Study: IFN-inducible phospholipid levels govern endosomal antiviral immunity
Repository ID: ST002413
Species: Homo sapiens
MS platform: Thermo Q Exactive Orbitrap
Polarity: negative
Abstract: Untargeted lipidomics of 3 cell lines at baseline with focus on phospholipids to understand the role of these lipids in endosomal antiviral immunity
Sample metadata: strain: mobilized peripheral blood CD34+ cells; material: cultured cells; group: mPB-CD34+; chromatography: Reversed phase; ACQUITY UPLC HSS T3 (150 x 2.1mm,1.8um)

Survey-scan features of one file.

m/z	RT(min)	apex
215.094	2.40	6.9e3
180.856	2.40	5.5e3
242.185	2.40	4.0e3
220.996	2.41	1.2e4
371.824	2.42	4.8e3
384.968	2.42	4.1e3
164.071	2.42	3.9e3
312.836	2.42	3.8e3
240.969	2.43	7.5e3
255.248	2.43	5.6e3
175.029	2.43	4.3e3
218.007	2.44	3.2e4
228.125	2.44	5.8e3
156.056	2.44	5.4e3
256.201	2.44	4.3e3
301.168	2.44	3.8e3
186.114	2.44	3.7e3
196.109	2.45	6.8e3
440.948	2.45	5.2e3
165.086	2.45	4.0e3
513.257	2.46	6.9e3
209.119	2.46	5.3e3
453.236	2.46	4.5e3
1365.976	2.46	4.5e3
385.966	2.46	4.2e3
292.916	2.46	4.0e3
237.974	2.47	4.6e3
393.964	2.47	4.3e3
160.976	2.48	6.7e3
387.028	2.48	5.0e3
248.583	2.48	4.4e3
289.168	2.48	4.3e3
299.260	2.48	3.7e3
154.106	2.49	3.9e3
291.009	2.49	3.8e3
289.947	2.52	4.6e3
200.137	2.52	4.0e3
255.136	2.52	1.2e4
182.093	2.52	1.0e4
358.945	2.52	8.0e3
